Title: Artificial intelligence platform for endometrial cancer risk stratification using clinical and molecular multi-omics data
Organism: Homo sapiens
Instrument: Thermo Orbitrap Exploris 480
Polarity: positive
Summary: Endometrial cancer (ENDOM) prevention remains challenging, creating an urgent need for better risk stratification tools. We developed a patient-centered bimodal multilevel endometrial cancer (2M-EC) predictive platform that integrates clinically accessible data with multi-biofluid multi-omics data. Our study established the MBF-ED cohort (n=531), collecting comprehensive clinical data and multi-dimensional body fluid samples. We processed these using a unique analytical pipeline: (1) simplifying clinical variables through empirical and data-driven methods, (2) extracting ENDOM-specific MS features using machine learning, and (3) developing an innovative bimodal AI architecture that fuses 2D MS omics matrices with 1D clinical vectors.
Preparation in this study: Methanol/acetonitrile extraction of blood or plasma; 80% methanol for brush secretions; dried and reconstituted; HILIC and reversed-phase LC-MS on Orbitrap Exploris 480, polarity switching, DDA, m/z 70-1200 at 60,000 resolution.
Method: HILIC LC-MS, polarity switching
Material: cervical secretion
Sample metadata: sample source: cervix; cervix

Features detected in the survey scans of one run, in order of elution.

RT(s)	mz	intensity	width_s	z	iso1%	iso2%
213	925.520	8.2e5	6	1	53	-
213	340.248	8.0e5	6	-	-	-
213	567.036	5.1e5	7	-	-	-
213	859.530	4.4e5	9	1	70	-
213	850.998	3.3e5	7	2	141	-
213	352.221	3.1e5	7	-	-	-
214	840.533	1.2e6	9	2	112	-
214	623.503	1.0e6	5	1	47	-
214	566.368	1.0e6	14	-	-	-
214	502.325	9.5e5	6	-	-	-
214	510.294	4.8e5	4	-	-	-
214	578.418	4.0e5	7	-	-	-
214	445.269	3.1e5	8	-	-	-
215	132.102	3.2e6	8	1	9	-
215	152.057	2.6e6	5	-	-	-
215	399.268	2.6e6	9	1	24	-
215	599.503	2.2e6	6	1	50	-
215	629.547	1.8e6	7	-	-	-
215	320.097	1.6e6	7	-	-	-
215	488.311	1.4e6	6	-	-	-
215	581.043	1.3e6	7	3	116	-
215	148.043	1.0e6	6	-	-	-
215	296.259	8.8e5	19	-	-	-
215	298.115	8.3e5	7	-	-	-
215	504.285	5.5e5	3	-	-	-
215	548.274	4.4e5	10	-	-	-
215	389.305	4.3e5	4	-	-	-
215	385.274	4.1e5	3	-	-	-
215	587.832	3.6e5	11	-	-	-
215	477.216	3.3e5	15	-	-	-
215	568.854	3.3e5	12	-	-	-
215	835.529	3.1e5	9	-	-	-
215	542.322	4.4e6	4	1	29	-
215	184.073	4.1e6	15	-	-	-
215	464.314	3.9e6	5	1	23	-
215	455.234	3.9e6	9	1	27	16
215	577.367	2.8e6	8	2	53	-
215	558.296	2.6e6	4	1	29	-
215	601.519	2.4e6	5	1	39	-
215	862.547	2.3e6	7	2	77	-
215	592.470	1.8e6	5	1	38	22
215	336.070	1.6e6	7	-	-	-
215	230.115	1.6e6	7	-	-	-
215	530.323	1.2e6	5	-	-	-
215	127.098	1.1e6	9	-	-	-
215	361.274	1.0e6	5	-	-	-
215	605.550	1.0e6	6	1	25	-
215	572.370	9.4e5	5	1	39	-
215	490.330	9.0e5	5	-	-	-
215	246.089	8.8e5	7	-	-	-
215	289.158	7.7e5	6	-	-	-
215	178.144	7.5e5	13	-	-	-
215	486.296	7.0e5	6	-	-	-
215	279.232	6.4e5	10	-	-	-
215	257.100	6.0e5	5	-	-	-
215	222.116	5.7e5	5	-	-	-
215	548.464	5.6e5	4	-	-	-
215	883.528	5.0e5	7	-	-	-
215	813.357	4.6e5	5	-	-	-
215	618.486	4.5e5	3	-	-	-
215	461.242	4.4e5	17	-	-	-
215	219.080	4.2e5	5	-	-	-
215	814.556	4.1e5	9	-	-	-
215	614.453	3.9e5	3	-	-	-
215	268.999	3.9e5	35	-	-	-
215	222.170	3.9e5	23	-	-	-
215	201.160	3.6e5	13	-	-	-
215	873.012	3.5e5	9	-	-	-
215	829.332	3.4e5	4	-	-	-
215	808.512	3.4e5	3	-	-	-
215	421.250	3.3e5	9	-	-	-
215	620.501	3.2e5	3	-	-	-
215	331.127	3.1e5	5	-	-	-
216	603.535	2.6e6	6	1	58	-
216	535.299	2.2e6	4	-	-	-
216	550.386	1.8e6	5	1	31	-
216	508.341	1.0e6	4	-	-	-
216	326.147	9.5e5	6	-	-	-
216	788.543	7.1e5	7	1	58	-
216	596.388	7.0e5	6	-	-	-
216	452.313	6.4e5	6	-	-	-
216	128.143	6.2e5	17	-	-	-
216	342.122	5.9e5	5	-	-	-
216	590.321	3.9e5	5	-	-	-
216	350.207	3.9e5	7	-	-	-
216	546.257	3.5e5	3	-	-	-
216	810.526	3.4e5	13	-	-	-
217	568.339	2.1e6	5	1	36	-
217	590.455	1.1e6	5	1	44	-
217	255.171	9.0e5	11	-	-	-
217	536.296	6.5e5	3	-	-	-
217	460.251	4.7e5	6	-	-	-
217	552.402	4.7e5	5	-	-	-
217	591.371	4.0e5	3	-	-	-
217	205.097	3.9e5	5	-	-	-
217	588.338	3.3e5	4	-	-	-
217	502.292	4.3e6	13	-	-	-
217	328.248	2.2e6	9	1	17	-
217	548.373	1.5e6	5	1	26	-
217	595.718	1.4e6	9	3	100	-
217	302.064	1.1e6	14	-	-	-
217	115.087	1.0e6	11	-	-	-
217	582.296	8.6e5	5	1	28	-
217	570.354	8.0e5	5	-	-	-
217	577.519	6.1e5	5	-	-	-
217	790.559	5.8e5	7	-	-	-
217	293.148	4.9e5	6	-	-	-
217	284.295	3.4e5	5	-	-	-
217	417.239	3.2e5	5	-	-	-
217	600.885	3.1e5	7	-	-	-
218	72.081	2.9e6	7	-	-	-
218	460.280	2.1e6	5	1	20	-
218	286.090	1.7e6	13	-	-	-
218	575.503	1.7e6	6	1	40	-
218	566.322	1.3e6	5	1	40	-
218	487.280	1.3e6	5	1	24	-
218	564.439	9.7e5	5	1	40	-
218	506.361	7.2e5	7	-	-	-
218	204.123	6.2e5	7	-	-	-
218	477.426	5.1e5	11	-	-	-
218	338.232	3.9e5	9	-	-	-
219	264.108	3.8e6	11	1	12	-
219	339.289	3.3e6	6	1	23	-
219	884.562	1.8e6	7	2	96	-
219	275.135	1.0e6	6	-	-	-
219	485.264	1.0e6	6	-	-	-
219	500.275	9.3e5	5	1	29	-
219	518.267	7.4e5	6	-	-	-
219	476.254	6.6e5	5	-	-	-
219	482.262	5.6e5	14	-	-	-
219	540.247	5.5e5	8	-	-	-
219	291.108	5.0e5	7	-	-	-
219	194.118	5.0e5	13	-	-	-
219	266.285	4.8e5	5	-	-	-
219	342.308	4.1e5	3	-	-	-
219	542.263	3.8e5	8	-	-	-
219	908.079	3.7e5	11	-	-	-
219	538.423	3.6e5	4	-	-	-
219	596.722	3.1e5	12	-	-	-
219	560.312	4.4e6	5	1	26	-
219	906.573	1.7e6	7	2	104	-
219	337.274	1.5e6	5	-	-	-
219	562.423	8.2e5	5	-	-	-
219	609.845	4.9e5	7	-	-	-
219	719.569	4.5e5	5	-	-	-
219	552.349	3.4e5	7	-	-	-
219	498.236	3.4e5	5	-	-	-
219	516.249	3.2e5	11	-	-	-
220	146.060	2.4e6	7	1	10	-
220	599.380	2.3e6	11	2	66	-
220	510.356	1.9e6	5	1	27	-
220	444.368	1.6e6	5	1	38	-
220	610.394	1.5e6	11	3	98	-
220	637.406	1.3e6	8	1	41	-
220	118.065	7.7e5	7	-	-	-
220	695.447	6.3e5	8	-	-	-
220	303.236	5.6e5	8	-	-	-
220	535.468	5.3e5	9	-	-	-
220	895.024	4.9e5	7	2	94	-
220	253.153	4.8e5	7	-	-	-
220	505.347	4.7e5	9	-	-	-
220	570.262	3.5e5	9	-	-	-
220	209.103	3.4e5	8	-	-	-
221	269.127	3.5e6	6	1	17	-
221	558.295	2.8e6	5	1	31	-
221	442.353	1.2e6	5	1	31	-
221	170.060	1.1e6	7	-	-	-
221	508.341	1.0e6	6	1	26	-
221	479.297	9.8e5	5	-	-	-
221	530.323	9.6e5	5	-	-	-
221	384.274	9.6e5	6	-	-	-
221	536.407	8.3e5	5	1	39	-
221	144.081	8.0e5	7	-	-	-
221	917.038	5.1e5	7	2	119	-
221	631.858	4.9e5	7	-	-	-
221	532.340	4.8e5	11	-	-	-
221	433.400	4.7e5	11	-	-	-
221	620.386	4.0e5	6	-	-	-
221	292.228	3.9e5	21	-	-	-
221	621.393	2.7e6	7	2	68	-
221	285.100	2.7e6	7	1	17	-
221	146.118	9.2e5	7	-	-	-
221	593.380	8.9e5	6	-	-	-
221	368.161	7.2e5	5	-	-	-
221	256.049	5.6e5	8	-	-	-
221	939.051	5.6e5	9	2	88	-
221	483.248	5.4e5	5	-	-	-
222	302.233	2.7e6	9	-	-	-
222	459.248	2.6e6	5	-	-	-
222	928.587	2.2e6	5	2	74	-
222	510.392	2.1e6	5	1	36	-
222	249.127	2.1e6	6	1	12	-
222	625.069	1.7e6	6	3	98	-
222	611.062	9.4e5	7	-	-	-
222	440.336	6.9e5	5	-	-	-
222	475.222	6.0e5	5	-	-	-
222	468.345	5.6e5	3	-	-	-
222	462.342	5.0e5	5	-	-	-
222	532.373	4.9e5	7	-	-	-
222	87.044	3.8e5	15	-	-	-
222	295.196	3.7e5	13	-	-	-
222	506.326	3.4e5	9	-	-	-
223	494.324	3.1e6	5	1	28	-
223	526.292	1.4e6	6	1	31	-
223	503.295	1.2e6	13	-	-	-
223	478.328	1.1e6	5	-	-	-
223	104.107	1.1e6	21	-	-	-
223	530.358	8.5e5	5	-	-	-
223	516.306	6.4e5	5	-	-	-
223	528.308	6.2e5	13	1	36	-
223	589.385	5.5e5	12	-	-	-
223	961.065	5.4e5	5	1	51	-
223	313.274	4.9e5	6	-	-	-
223	532.280	4.1e5	10	-	-	-
223	651.421	3.6e5	11	-	-	-
223	324.217	3.4e5	4	-	-	-
223	632.358	3.2e5	4	-	-	-
223	312.217	3.4e6	6	1	20	-
223	416.337	2.7e6	5	1	30	-
223	643.406	2.3e6	10	2	61	-
223	640.079	2.0e6	11	3	61	-
223	950.600	1.8e6	9	2	89	-
223	504.307	1.8e6	5	1	27	-
223	341.305	1.2e6	5	1	22	-
223	414.321	6.5e5	9	1	34	-
223	130.065	5.6e5	8	-	-	-
223	222.110	3.8e5	7	-	-	-
223	1020.515	3.2e5	8	-	-	-
224	295.165	3.2e6	7	1	16	-
224	653.871	4.9e5	9	2	76	-
224	136.076	4.1e5	8	-	-	-
224	525.278	3.5e5	20	-	-	-
224	542.263	3.4e5	5	-	-	-
225	252.121	5.2e5	5	-	-	-
225	520.282	5.0e5	5	-	-	-
225	661.731	3.3e5	10	-	-	-
225	639.745	1.9e6	11	1	22	-
225	504.342	1.4e6	5	-	-	-
225	468.309	1.3e6	5	1	32	-
225	462.297	6.9e5	5	-	-	-
225	644.410	5.9e5	11	-	-	-
225	484.328	4.4e5	5	-	-	-
225	205.064	4.2e5	17	-	-	-
225	453.239	3.5e5	16	-	-	-
225	635.396	3.3e5	14	-	-	-
226	478.293	3.5e6	5	1	31	-
226	665.419	2.1e6	10	2	63	-
226	654.420	1.8e6	10	3	86	-
226	972.613	1.4e6	11	2	109	-
226	412.306	9.1e5	4	-	-	-
226	237.124	8.7e5	6	-	-	-
226	321.238	8.3e5	11	-	-	-
226	520.317	6.7e5	4	-	-	-
226	675.884	4.5e5	7	1	30	-
226	983.078	4.5e5	11	2	94	-
226	561.218	3.5e5	5	-	-	-
227	454.293	1.8e6	5	1	25	-
227	297.125	1.8e6	5	1	16	-
227	300.217	1.7e6	7	1	19	-
227	313.099	8.5e5	5	-	-	-
227	468.345	8.4e5	5	1	32	-
227	559.221	4.9e5	5	-	-	-
227	315.134	4.3e5	11	-	-	-
227	258.116	4.0e5	5	-	-	-
227	326.196	3.9e5	9	-	-	-
227	994.626	1.4e6	11	2	84	-
227	282.111	4.3e5	6	-	-	-
227	634.401	3.5e5	11	-	-	-
227	718.128	3.2e5	3	-	-	-
228	669.096	1.8e6	9	3	102	-
228	1016.639	1.3e6	12	2	100	-
228	266.137	1.0e6	6	-	-	-
228	666.423	6.2e5	11	-	-	-
228	476.275	5.0e5	7	-	-	-
228	85.029	3.8e5	10	-	-	-
228	1027.105	3.7e5	10	1	71	-
228	1005.091	3.6e5	12	2	115	-
228	226.144	3.1e5	7	-	-	-
229	388.306	1.8e6	8	1	25	-
229	358.259	1.5e6	7	1	21	-
229	414.300	1.3e6	7	1	27	-
229	120.081	6.1e5	11	-	-	-
229	517.588	4.9e5	5	-	-	-
229	517.336	3.9e5	11	2	69	-
229	679.425	3.9e5	7	-	-	-
229	229.144	3.6e5	6	-	-	-
229	134.118	6.3e5	13	-	-	-
229	452.277	5.1e5	5	-	-	-
229	356.243	3.6e5	13	-	-	-
229	676.072	3.4e5	7	-	-	-
229	540.832	3.1e5	11	-	-	-
230	440.314	2.4e6	5	1	21	-
230	687.433	2.1e6	9	2	73	-
230	683.771	2.0e6	9	3	106	-
230	386.290	1.4e6	9	1	23	-
230	277.212	1.0e6	9	-	-	-
230	174.103	9.3e5	11	-	-	-
230	267.134	8.4e5	6	-	-	-
230	697.897	4.6e5	7	2	65	-
230	678.427	3.8e5	9	-	-	-
230	690.747	3.6e5	7	3	118	-
230	1027.605	3.1e5	6	2	85	-
231	135.092	1.5e6	7	1	10	-
231	714.125	7.0e5	8	-	-	-
231	701.493	5.8e5	6	1	40	-
231	539.601	4.9e5	9	2	47	-
231	528.343	4.6e5	9	2	77	-
231	640.404	3.1e5	5	-	-	-
231	698.446	2.2e6	8	3	107	-
231	688.436	6.0e5	9	-	-	-
231	478.975	3.4e5	6	3	66	-
231	705.423	3.3e5	6	3	128	-
231	714.458	3.3e5	10	-	-	-
232	236.186	1.8e6	15	-	-	-
232	679.512	9.6e5	7	1	37	-
232	550.607	5.4e5	7	2	39	-
232	261.119	5.2e5	6	-	-	-
232	539.350	4.8e5	7	2	67	-
232	528.595	4.6e5	8	-	-	-
232	719.910	4.2e5	7	1	45	-
232	1049.117	3.3e5	9	2	82	-
232	111.092	3.1e5	53	-	-	-
233	72.081	2.9e6	3	-	-	-
233	713.122	2.3e6	8	3	96	-
233	559.151	1.0e6	6	1	26	-
233	384.274	7.1e5	9	1	20	-
233	269.089	6.9e5	8	-	-	-
233	540.331	5.1e5	12	-	-	-
233	734.774	3.7e5	5	3	94	-
233	720.098	3.2e5	6	3	93	-
233	1071.130	3.2e5	6	2	119	-
233	709.446	2.3e6	8	2	71	-
233	1060.666	1.6e6	7	2	136	-
233	312.217	1.5e6	5	1	17	-
233	1038.653	1.3e6	10	2	128	-
233	562.344	9.8e5	11	2	48	-
233	313.052	8.7e5	7	-	-	-
233	329.026	5.2e5	7	-	-	-
233	553.830	4.6e5	11	-	-	-
234	175.071	1.2e6	8	-	-	-
234	240.121	1.1e6	6	-	-	-
234	561.363	5.3e5	7	2	78	-
234	550.357	5.2e5	9	2	67	-
234	332.164	4.2e5	17	-	-	-
234	218.139	4.0e5	5	-	-	-
234	708.441	3.2e5	9	3	67	-
235	72.081	3.1e6	3	-	-	-
235	727.797	2.0e6	8	3	116	-
235	101.107	1.1e6	7	-	-	-
235	190.108	7.8e5	5	-	-	-
235	722.452	4.0e5	8	-	-	-
235	572.871	3.7e5	5	-	-	-
235	731.459	2.3e6	7	2	71	-
235	124.039	1.9e6	6	-	-	-
235	1082.679	1.9e6	7	2	113	-
235	360.275	9.2e5	5	1	23	-
235	125.096	8.0e5	7	-	-	-
235	728.800	7.6e5	9	-	-	-
235	561.614	7.3e5	5	-	-	-
235	152.107	6.7e5	7	-	-	-
235	226.084	6.5e5	9	-	-	-
235	155.129	6.2e5	27	-	-	-
235	425.322	4.3e5	14	-	-	-
235	332.097	4.1e5	8	-	-	-
235	607.371	3.7e5	11	-	-	-
235	475.316	3.4e5	13	-	-	-
235	431.258	3.2e5	14	-	-	-
236	742.472	2.2e6	9	3	106	-
236	1104.692	2.0e6	7	2	108	-
236	142.123	1.9e6	7	-	-	-
236	584.357	1.3e6	11	2	63	-
236	124.112	1.0e6	6	-	-	-
236	758.151	8.0e5	8	-	-	-
236	153.091	7.8e5	7	-	-	-
236	316.309	6.5e5	6	2	42	-
236	135.080	5.9e5	6	-	-	-
236	188.128	5.3e5	7	-	-	-
236	232.092	4.3e5	7	-	-	-
236	723.450	3.8e5	9	-	-	-
236	614.386	3.7e5	9	-	-	-
237	753.472	2.3e6	7	2	75	-
237	274.202	1.3e6	7	1	15	-
237	294.243	9.3e5	18	1	23	-
237	107.086	7.4e5	5	-	-	-
237	806.179	3.8e5	3	-	-	-
237	663.454	3.6e5	27	-	-	-
237	757.148	2.5e6	7	3	109	-
237	1126.705	1.7e6	7	2	127	-
237	240.102	1.2e6	7	1	18	-
237	631.611	7.4e5	6	1	43	-
237	138.055	5.9e5	9	-	-	-
237	572.620	5.9e5	10	-	-	-
237	1150.223	5.1e5	8	-	-	-
237	280.191	3.9e5	28	-	-	-
237	584.129	3.4e5	7	-	-	-
237	820.855	3.1e5	5	-	-	-
237	766.479	3.1e5	10	-	-	-
238	332.117	1.1e6	6	1	18	-
238	242.212	6.5e5	6	-	-	-
238	575.844	4.7e5	11	2	63	-
